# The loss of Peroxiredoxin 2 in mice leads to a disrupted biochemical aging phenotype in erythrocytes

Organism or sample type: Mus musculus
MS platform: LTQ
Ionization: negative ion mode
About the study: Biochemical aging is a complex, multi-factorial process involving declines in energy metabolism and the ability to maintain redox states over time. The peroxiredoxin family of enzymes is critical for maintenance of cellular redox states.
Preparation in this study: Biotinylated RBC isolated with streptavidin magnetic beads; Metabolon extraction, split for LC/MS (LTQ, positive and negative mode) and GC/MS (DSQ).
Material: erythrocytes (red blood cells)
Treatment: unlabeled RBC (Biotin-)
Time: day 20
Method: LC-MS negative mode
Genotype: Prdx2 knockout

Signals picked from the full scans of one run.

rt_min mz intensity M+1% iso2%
6.02 646.7 3.8e4 - -
6.03 833.6 9.5e4 - -
6.03 806.4 4.1e4 54 18
6.03 863.1 1.7e4 49 -
6.03 124.1 5.5e4 - -
6.03 166.1 3.4e4 - -
6.03 329.0 2.0e4 - -
6.03 372.6 1.7e4 - -
6.06 347.4 2.8e4 - -
6.06 330.6 2.8e4 - -
6.07 173.1 6.0e4 - -
6.07 647.7 2.5e4 - -
6.08 559.5 5.5e4 - -
6.08 596.0 5.4e4 31 -
6.08 582.1 2.8e4 46 13
6.10 832.2 3.3e5 - -
6.11 165.1 8.3e4 - -
6.11 820.2 1.9e4 - -
6.11 791.6 1.8e4 - -
6.12 818.2 1.0e5 - -
6.12 831.1 4.3e4 - -
6.14 819.2 5.0e4 - -
6.14 832.0 4.2e5 33 -
6.15 782.4 9.5e4 51 14
6.15 373.0 1.8e4 - -
6.16 316.6 2.1e4 - -
6.16 802.4 2.0e4 - -
6.16 764.5 8.3e4 - -
6.17 465.4 1.1e5 24 11
6.17 560.6 2.9e4 - -
6.17 862.2 2.5e4 30 -
6.18 832.4 3.6e5 - -
6.18 848.2 1.9e4 - -
6.18 659.8 1.7e4 - -
6.18 765.5 4.3e4 36 13
6.19 846.0 2.2e4 - -
6.20 861.0 2.3e4 - -
6.21 831.7 2.0e5 - -
6.21 833.5 1.1e5 - -
6.23 846.2 2.4e4 76 -
6.23 862.3 1.8e4 - -
6.24 854.4 1.6e5 53 16
6.25 873.6 8.0e4 - -
6.25 876.6 1.8e4 28 29
6.25 409.4 1.4e5 31 7
6.25 859.4 1.9e4 - -
6.26 817.6 2.0e4 - -
6.27 161.1 2.0e4 - -
6.30 159.1 3.3e4 - -
6.30 145.0 1.4e5 12 -
6.33 103.2 1.8e4 - -
6.33 135.1 2.6e4 - -
6.34 229.0 2.5e4 - -
6.35 163.2 5.0e4 - -
6.35 137.1 2.2e4 - -
6.35 259.0 1.8e4 - -
6.36 213.2 6.2e5 14 -
6.36 164.2 3.9e4 - -
6.36 190.3 1.9e4 - -
7.35 106.4 1.7e4 - -
